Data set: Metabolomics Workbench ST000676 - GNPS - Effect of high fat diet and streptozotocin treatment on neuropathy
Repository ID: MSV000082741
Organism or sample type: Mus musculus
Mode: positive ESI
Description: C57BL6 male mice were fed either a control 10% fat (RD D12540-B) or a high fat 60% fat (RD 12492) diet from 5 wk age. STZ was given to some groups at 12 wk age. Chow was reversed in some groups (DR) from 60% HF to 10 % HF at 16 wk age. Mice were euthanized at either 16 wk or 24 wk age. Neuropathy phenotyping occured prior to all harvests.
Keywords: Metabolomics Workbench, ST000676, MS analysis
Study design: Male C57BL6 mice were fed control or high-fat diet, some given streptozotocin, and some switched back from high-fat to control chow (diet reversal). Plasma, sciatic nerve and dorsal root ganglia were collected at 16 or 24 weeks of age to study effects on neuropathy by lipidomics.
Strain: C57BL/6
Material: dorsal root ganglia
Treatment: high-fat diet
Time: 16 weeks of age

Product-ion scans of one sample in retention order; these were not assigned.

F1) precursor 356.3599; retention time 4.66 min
59.0628:49 226.2152:2 254.2891:5 268.2555:3 270.2767:5 280.2950:5 280.3147:3 296.3274:3 298.3128:19 304.3040:5 322.3175:13 338.3436:28 338.3789:4 339.3447:100

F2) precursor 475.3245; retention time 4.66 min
249.0634:3 249.0747:1 250.0676:4 251.0750:3 270.3127:1 305.1315:4 306.1320:11 307.1344:9 361.1931:3 362.1968:25 363.1996:37 417.2598:1 418.2475:3 418.2693:7 419.2614:36 475.3243:100

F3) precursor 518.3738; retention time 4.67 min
159.0625:2 249.0702:3 305.1267:9 360.3197:4 361.1921:39 417.2551:35 473.3148:67 483.3716:1 518.3760:100

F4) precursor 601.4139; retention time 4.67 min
87.0555:17 129.1020:100 290.2851:7 416.2413:13

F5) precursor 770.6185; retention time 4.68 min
184.0714:1 298.3098:49 298.3480:12 361.1938:5 417.2610:10 473.3221:21 475.3078:1 770.6273:100

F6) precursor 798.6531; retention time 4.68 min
149.0216:19 167.0362:10 184.0666:5 184.0750:13 261.1560:7 279.1611:13 326.2872:14 326.3465:46 326.3792:35 361.1915:11 361.2076:4 391.2853:100 408.3128:14 417.2502:9 473.3024:3 473.3207:14 521.4753:3 780.5545:63

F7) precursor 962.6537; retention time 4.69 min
340.3837:10 341.3591:8 342.3291:9 342.3735:2 361.1920:11 417.2383:4 473.3199:100 490.3497:31 624.3077:7 864.4730:6 945.5995:4 945.6277:6 945.6702:23 962.6635:71

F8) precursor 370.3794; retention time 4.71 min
59.0633:32 88.1129:2 135.1150:1 201.9648:1 227.1219:1 282.3122:9 296.3279:3 310.3141:2 312.3243:13 312.3389:5 352.3511:8 352.3957:6 353.2416:2 353.3392:6 370.3822:100

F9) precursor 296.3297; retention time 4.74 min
121.0292:4 149.0234:100 205.0857:18 279.1611:19 296.3306:19

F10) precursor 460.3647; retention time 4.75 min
85.1039:2 97.1002:2 99.0431:2 159.0639:24 267.2623:6 302.1429:2 383.3154:74 404.2419:2 443.2627:2 443.3430:4 460.3672:100

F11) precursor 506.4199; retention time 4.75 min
88.1136:56 265.0688:6 321.1284:2 377.1824:16 377.1992:10 433.2575:38 448.3663:2 489.3180:68 489.3388:3 506.4170:100

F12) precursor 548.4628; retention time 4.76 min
270.3158:100 376.3951:11 394.4064:5 474.3741:3 530.4142:4 548.4636:7

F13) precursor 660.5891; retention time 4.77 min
184.0726:7 270.3150:100 660.5958:10

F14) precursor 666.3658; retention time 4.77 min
271.2010:2 301.1366:2 326.3498:3 371.3156:4 388.3239:3 453.1099:7 565.2634:2 621.3085:46 621.3519:7 666.3745:100

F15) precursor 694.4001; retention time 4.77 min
74.0998:4 273.2054:3 415.2701:2 579.5311:100 694.4000:46

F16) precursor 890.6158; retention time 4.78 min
270.3167:86 505.2271:2 890.6137:100

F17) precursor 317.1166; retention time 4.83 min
59.0627:3 74.1007:2 170.8728:2 256.9649:28 275.1574:5 282.2249:3 317.1127:100

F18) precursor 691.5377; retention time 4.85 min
184.0730:20 300.3237:5 301.1399:16 301.3268:4 413.2639:55 691.5385:100

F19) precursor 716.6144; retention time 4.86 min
149.0235:9 167.0314:3 279.1669:5 298.3113:26 298.3471:10 326.2786:2 326.3429:100 383.2511:2 391.2854:39 419.3141:7 420.3311:3 467.3795:3 518.4769:7 699.5298:3 716.6170:16

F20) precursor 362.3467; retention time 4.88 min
157.0826:9 172.9371:9 199.1318:10 259.1953:15 277.2088:8 277.2260:16 302.1393:6 309.2481:61 318.3113:8 321.2909:13 327.1580:21 327.2533:53 327.2722:45 344.3083:9 344.3267:9 345.1829:18 345.2574:28 360.3248:100

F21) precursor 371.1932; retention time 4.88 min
55.0645:6 59.0640:45 74.0945:20 83.0523:7 101.0620:8 111.0465:21 129.0535:100 147.0652:54 241.1825:46 259.1858:17 259.2025:35 268.9747:24 308.9765:14 311.1997:19 326.3418:46 326.3568:29 353.2458:61 354.3432:20

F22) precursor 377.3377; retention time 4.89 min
149.0234:4 217.0531:6 256.9644:23 261.0479:12 316.9089:1 317.0132:3 342.3135:2 360.3197:3 377.3414:100

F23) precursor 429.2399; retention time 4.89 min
59.0631:3 132.1363:4 132.1449:1 149.1297:1 300.3282:1 369.0540:2 383.3308:2 411.3496:8 411.4527:2 429.2388:100

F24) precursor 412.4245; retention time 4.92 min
59.0631:73 87.0802:6 113.0679:7 178.1343:8 282.3145:20 284.2960:57 296.3263:10 298.2934:3 300.3189:7 300.3336:7 324.3259:25 338.3843:81 354.3752:100 394.4005:32 394.4450:16 395.3466:18 395.3789:8 395.3933:57

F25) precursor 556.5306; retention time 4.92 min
225.1070:1 256.2637:1 269.1124:1 283.2616:29 300.3256:14 301.3275:2 371.2318:2 489.4150:2 497.3752:2 515.3065:2 539.4039:1 539.5186:1 556.5257:100

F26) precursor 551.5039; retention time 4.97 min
140.1417:8 140.1502:2 141.1532:1 300.3162:4 459.3421:1 491.2596:5 510.3165:29 510.3447:13 549.7292:5 551.5025:100

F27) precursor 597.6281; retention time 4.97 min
298.3105:100 300.3262:46 597.6253:33

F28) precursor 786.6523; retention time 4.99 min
300.3273:33 319.1476:2 375.2083:12 431.2707:19 487.3344:45 786.6506:100

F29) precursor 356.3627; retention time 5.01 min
59.0634:62 69.0715:4 153.1272:3 280.3000:7 282.3246:4 298.3015:7 300.2883:9 303.3008:6 310.3487:57 312.3322:3 321.3224:4 338.3287:10 338.3500:7 338.3760:100 339.3228:34 339.3494:18

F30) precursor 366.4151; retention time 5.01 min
88.1134:100 279.0970:3 284.3300:11

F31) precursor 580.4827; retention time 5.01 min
283.3174:3 300.3270:58 301.1407:10 301.3286:100 302.1442:10 302.3324:52 580.4865:60

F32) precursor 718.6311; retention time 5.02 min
184.0732:18 185.0753:3 300.3251:100 419.3115:3 603.5280:2 718.6356:38

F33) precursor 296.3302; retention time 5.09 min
121.0293:3 149.0235:100 205.0862:13 279.1589:13 296.3305:31

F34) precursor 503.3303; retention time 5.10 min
59.0651:1 88.1124:3 251.0499:10 301.1460:3 307.1110:11 335.1429:8 362.2676:1 363.1610:10 380.8527:1 391.1987:24 419.2271:1 447.2628:29 447.3053:1 486.4575:3 503.3295:100

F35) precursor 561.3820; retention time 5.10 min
59.0612:10 503.4497:9 561.3850:100

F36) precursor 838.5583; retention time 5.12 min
337.2750:2 339.2890:100 385.2733:72 649.5194:5 803.5211:12 821.5275:42 838.5513:54

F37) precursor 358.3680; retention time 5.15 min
254.2850:8 256.3010:13 256.9665:5 272.2946:11 338.3761:5 340.3843:100 341.0935:24 341.3608:10

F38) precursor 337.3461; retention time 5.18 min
59.0635:100 109.0983:3 267.2674:3 279.0909:4 337.3477:72

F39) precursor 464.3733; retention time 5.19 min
57.0759:2 71.0875:5 74.0977:100 88.1133:12 97.0814:14 149.0265:19 165.0414:15 282.3134:10 406.3815:23 419.3152:41 429.0842:6 429.3810:12 446.3779:24 446.4346:12 447.3730:49 447.3963:9

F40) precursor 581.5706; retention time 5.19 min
59.0632:5 100.0387:2 301.1421:13 302.1435:9 302.2962:3 302.3383:11 303.1434:7 312.3260:3 505.5078:17 523.5179:100 563.4291:4 564.4145:3 564.4423:4

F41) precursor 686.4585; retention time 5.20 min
113.1270:2 149.0237:21 167.0343:7 205.0875:9 261.1536:5 279.1583:33 296.3290:23 391.2827:100 408.3024:5 408.3263:2 686.4574:11

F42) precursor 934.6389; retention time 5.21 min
415.1765:3 471.2388:4 527.2994:7 563.2286:2 581.2332:5 583.3654:1 619.2875:3 637.2982:7 639.4327:1 675.3537:4 693.3649:11 731.4131:8 749.4248:20 787.4630:1 805.4922:6 843.5352:1 861.5539:2 934.6389:100

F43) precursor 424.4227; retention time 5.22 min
59.0637:12 123.1155:7 254.2814:9 282.3145:100 298.3102:31 312.3291:21 323.2107:21 324.3562:11 340.3263:11 366.3696:17 366.3810:6 368.3607:6 382.3722:86 406.4203:56 407.3870:65

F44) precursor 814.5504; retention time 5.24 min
184.0739:9 269.2262:5 339.2876:100 361.2737:56 363.2895:4 368.3890:8 537.4773:8 625.5254:11 629.5342:3 629.5494:6 724.5559:6 734.6005:3 755.5250:3 779.4834:5 779.5301:15 797.4980:12 797.5336:46 814.5557:91

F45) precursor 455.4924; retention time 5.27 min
88.1133:31 118.0907:2 284.2969:9 338.3919:2 368.3865:100 414.2668:20 455.4929:42

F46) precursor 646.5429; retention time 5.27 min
284.2973:3 296.3376:2 368.3877:100

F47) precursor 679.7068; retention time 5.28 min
124.9988:2 184.0732:87 185.0762:15 312.3237:2 312.3626:100 340.3552:20 368.3884:93 662.4512:2 677.3215:2

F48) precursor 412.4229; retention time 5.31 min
112.1138:1 212.2328:1 227.1956:1 230.2482:7 282.3080:3 282.3249:2 298.3055:2 338.3436:5 352.3600:2 356.3570:6 377.3508:1 377.3842:4 394.3553:3 394.3978:1 394.4394:13 395.3483:2 395.3919:19 412.4225:100

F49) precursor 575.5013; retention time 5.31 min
57.0755:1 149.0226:8 150.0295:3 205.0892:6 206.0864:5 263.2279:1 263.2455:1 279.1589:15 280.1596:12 296.3366:2 297.3312:1 297.3470:2 312.3577:1 363.1718:1 575.5040:100

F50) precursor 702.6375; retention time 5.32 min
184.0734:80 185.0762:14 312.3627:100 684.5536:3

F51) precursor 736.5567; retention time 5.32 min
184.0747:29 282.2773:3 312.3697:14 340.2929:8 369.3976:8 396.3852:5 397.3881:4 425.3788:2 425.4131:3 551.4983:8 595.4478:4 595.4785:7 621.4978:3 678.4656:3 678.5089:100 701.4887:3 701.5916:10 719.5452:10

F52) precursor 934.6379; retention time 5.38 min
312.3676:3 415.1773:6 471.2396:8 527.3121:11 581.2427:6 619.2744:2 637.2934:5 639.4285:2 675.3575:4 693.3688:9 693.3946:3 731.3975:2 731.4269:3 749.4124:5 749.4426:10 805.4688:5 805.4990:3 934.6330:100

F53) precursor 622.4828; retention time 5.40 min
184.0715:22 284.3265:1 312.3531:1 312.3620:8 312.3755:10 327.0753:1 340.3626:6 527.2217:11 557.2576:9 587.5114:4 587.5730:13 604.4676:4 604.5856:10 622.4765:100

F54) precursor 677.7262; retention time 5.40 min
124.9994:3 177.1248:2 184.0732:100 312.3636:66 338.3412:4 340.3617:4 621.3730:8 675.3959:3 677.7289:5

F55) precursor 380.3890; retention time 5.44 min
58.0685:4 60.0829:2 99.0040:1 102.1285:69 149.0227:5 251.0439:5 279.1002:2 282.3138:27 298.3106:11 338.3645:4 338.9710:2 362.3799:2 380.3889:100

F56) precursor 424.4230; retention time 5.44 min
59.0614:60 59.0684:9 239.1499:18 312.3714:41 322.3098:63 355.2475:22 364.2545:33 364.3682:44 366.3740:100 406.4210:82 407.3773:81

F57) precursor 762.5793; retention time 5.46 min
184.0736:22 312.3633:4 574.4425:3 575.4891:5 576.5009:6 576.5213:4 577.5082:38 704.5197:100 762.5810:55

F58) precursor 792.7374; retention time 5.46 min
184.0701:3 310.2714:8 312.3633:100 385.2783:29 385.3055:4 435.3650:3 599.5143:4 601.5162:7 603.4791:3 607.5164:5 607.5533:12 607.5732:5 649.5062:7 651.5400:4 733.4219:3 733.4794:3 774.5055:4 792.7324:43

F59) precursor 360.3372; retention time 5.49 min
58.0675:10 59.0703:3 105.0309:2 163.0755:9 282.3165:27 283.3191:21 284.3211:84 301.1432:3 343.1674:5 360.3377:100

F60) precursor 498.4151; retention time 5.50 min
137.0933:3 165.0906:63 193.0846:16 211.0981:28 312.3637:3 326.3762:2 372.9681:6 440.4426:9 463.3754:100 463.4562:4 481.3754:3 481.4267:5 481.4535:2 498.4111:47

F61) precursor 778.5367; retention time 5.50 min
184.0725:15 281.0473:3 283.0467:2 341.0135:2 342.0104:2 343.0116:3 355.0683:6 356.0705:4 357.0670:4 371.1001:4 372.0975:3 373.0946:4 429.0874:3 431.0889:3 447.1154:4 505.1011:3 743.1918:4 778.5327:100

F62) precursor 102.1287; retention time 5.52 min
58.0700:2 60.0470:60 60.0839:25 84.0824:1 102.1288:100

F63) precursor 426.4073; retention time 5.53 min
59.0620:40 69.0698:2 93.0683:1 282.2985:3 282.3228:11 336.3677:5 340.3569:6 342.3316:17 350.3701:2 368.3547:36 368.3977:10 391.4039:7 408.4070:11 408.4333:23 409.3687:19 409.3953:33 409.4169:3 426.4012:100

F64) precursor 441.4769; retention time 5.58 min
88.1132:100 340.3570:5 354.3734:27 368.3620:2 441.4784:81

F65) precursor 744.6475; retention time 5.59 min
354.3730:100 391.2835:4 744.6507:21

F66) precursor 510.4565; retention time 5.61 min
59.0641:57 88.1132:2 119.0302:16 184.0795:23 452.4196:15 469.3258:62 469.3427:10 475.4192:15 475.4432:23 492.4603:26 492.5182:5 493.3722:11 493.4019:16 493.4391:100

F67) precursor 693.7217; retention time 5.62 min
184.0717:31 185.0757:5 312.3634:2 326.3416:4 354.3728:100 368.3857:2 414.2675:2 415.2734:4 578.5146:3 693.7186:30

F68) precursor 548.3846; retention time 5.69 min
251.0439:9 264.2675:3 270.3221:3 282.3080:4 282.3258:4 307.1096:14 324.3272:4 345.2203:2 363.1712:54 419.2353:38 472.3992:4 472.4192:19 475.2965:100 490.4245:8 490.4496:4 530.5172:2 531.4061:17 548.3904:14

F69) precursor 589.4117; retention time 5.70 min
59.0634:9 251.2449:1 533.3428:5 533.3602:14 572.3008:4 589.4154:100

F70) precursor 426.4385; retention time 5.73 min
59.0651:16 85.0642:3 155.0736:2 172.1005:2 282.3147:17 296.3232:3 310.3541:14 326.3394:3 339.3882:4 352.3550:7 366.3706:10 368.3376:6 370.3395:3 370.3688:71 408.4130:16 409.3760:9 409.4152:25 426.4367:100

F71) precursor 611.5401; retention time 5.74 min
59.0607:1 123.1139:1 298.3464:18 299.3511:19 387.1096:6 443.1694:3 443.1922:5 499.2419:27 555.3044:22 611.5396:100

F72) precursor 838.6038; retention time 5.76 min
184.0731:11 578.5189:7 651.5373:2 652.5397:2 653.5437:21 697.5066:9 780.5527:100

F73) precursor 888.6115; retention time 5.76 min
184.0726:8 611.5371:13 830.5688:100 871.5646:5 888.6210:24

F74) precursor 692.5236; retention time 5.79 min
184.0724:9 211.2014:1 257.2060:2 257.2205:3 285.2434:53 298.3474:3 299.3495:4 301.1467:1 313.2707:6 413.2735:3 414.2702:4 495.4397:60 513.4502:16 549.4886:30 551.5217:3 577.5172:15 675.5057:5 692.5320:100
